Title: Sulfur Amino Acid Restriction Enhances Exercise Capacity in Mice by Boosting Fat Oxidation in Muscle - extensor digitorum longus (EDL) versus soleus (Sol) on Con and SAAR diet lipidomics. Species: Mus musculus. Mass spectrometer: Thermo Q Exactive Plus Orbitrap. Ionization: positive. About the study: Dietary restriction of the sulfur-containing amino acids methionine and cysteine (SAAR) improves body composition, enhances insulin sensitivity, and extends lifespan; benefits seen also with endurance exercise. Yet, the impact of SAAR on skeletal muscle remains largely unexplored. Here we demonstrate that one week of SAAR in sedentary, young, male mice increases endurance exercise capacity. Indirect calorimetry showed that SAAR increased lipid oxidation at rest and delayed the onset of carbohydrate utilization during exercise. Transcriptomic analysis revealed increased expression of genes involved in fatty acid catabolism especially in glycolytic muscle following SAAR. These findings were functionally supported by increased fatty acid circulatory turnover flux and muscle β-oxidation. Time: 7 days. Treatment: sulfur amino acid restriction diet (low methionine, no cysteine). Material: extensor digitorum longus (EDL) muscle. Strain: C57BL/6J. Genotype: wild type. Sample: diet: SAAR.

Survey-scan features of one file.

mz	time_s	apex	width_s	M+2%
497.235	404	8.3e5	19	-
279.159	404	8.3e5	28	-
428.264	404	7.9e5	32	-
634.343	404	7.8e5	25	-
530.296	404	7.8e5	19	-
396.274	404	7.6e5	8	-
383.242	404	7.6e5	28	-
339.216	404	7.5e5	29	-
358.258	404	7.4e5	12	-
557.293	404	7.4e5	22	-
450.321	404	7.2e5	8	-
918.491	404	7.1e5	19	-
646.379	404	7.1e5	46	-
544.311	404	6.6e5	15	-
410.290	404	6.5e5	17	-
426.285	404	6.5e5	64	-
648.359	404	5.8e5	26	-
761.392	404	5.5e5	14	-
365.195	404	5.0e5	10	-
750.427	404	4.9e5	24	-
490.265	405	1.8e6	19	-
458.274	405	1.7e6	19	-
424.305	405	1.7e6	11	-
532.312	405	1.7e6	26	-
414.285	405	1.7e6	15	-
430.243	405	1.7e6	11	-
680.385	405	1.7e6	47	-
374.217	405	1.7e6	17	-
358.222	405	1.6e6	19	-
488.285	405	1.6e6	24	-
293.174	405	1.6e6	24	-
590.353	405	1.6e6	33	-
478.301	405	1.6e6	39	-
502.337	405	1.6e6	46	-
351.216	405	1.5e6	26	-
472.290	405	1.5e6	21	-
404.227	405	1.5e6	15	-
534.291	405	1.5e6	17	-
500.322	405	1.5e6	35	-
442.280	405	1.5e6	17	-
562.322	405	1.5e6	32	-
307.190	405	1.5e6	21	-
754.422	405	1.5e6	39	-
770.417	405	1.4e6	32	-
333.206	405	1.4e6	25	-
664.390	405	1.4e6	39	-
430.280	405	1.4e6	45	-
251.127	405	1.4e6	14	-
293.211	405	1.3e6	36	-
629.314	405	1.3e6	21	-
345.190	405	1.3e6	10	-
514.337	405	1.3e6	22	-
546.327	405	1.3e6	43	-
592.333	405	1.3e6	29	-
486.306	405	1.3e6	22	-
576.374	405	1.3e6	43	-
311.221	405	1.3e6	18	-
587.267	405	1.2e6	14	-
327.180	405	1.2e6	11	-
412.305	405	1.2e6	18	-
672.315	405	1.2e6	8	-
574.359	405	1.2e6	54	-
502.301	405	1.2e6	21	-
251.200	405	1.1e6	52	-
385.221	405	1.1e6	24	-
678.369	405	1.1e6	25	-
530.332	405	1.1e6	43	-
372.274	405	1.1e6	19	-
571.272	405	1.1e6	33	-
555.277	405	1.1e6	25	-
329.174	405	1.1e6	11	-
694.364	405	1.1e6	28	-
768.401	405	1.1e6	21	-
560.343	405	1.1e6	25	-
694.401	405	1.0e6	38	-
370.258	405	1.0e6	22	-
844.454	405	1.0e6	26	-
578.353	405	1.0e6	56	-
386.290	405	1.0e6	36	-
666.369	405	1.0e6	32	-
562.358	405	1.0e6	56	-
460.326	405	1.0e6	56	-
470.311	405	1.0e6	28	-
650.374	405	9.9e5	38	-
604.333	405	9.9e5	24	-
740.406	405	9.9e5	29	-
400.305	405	9.8e5	32	-
321.206	405	9.7e5	24	-
291.195	405	9.5e5	61	-
327.216	405	9.5e5	15	-
446.238	405	9.4e5	18	-
401.217	405	9.3e5	10	-
824.391	405	9.3e5	8	-
353.232	405	9.2e5	33	-
426.321	405	9.1e5	31	-
588.374	405	9.0e5	50	-
634.379	405	9.0e5	40	-
736.411	405	8.9e5	36	-
381.226	405	8.7e5	31	-
473.178	405	8.6e5	6	-
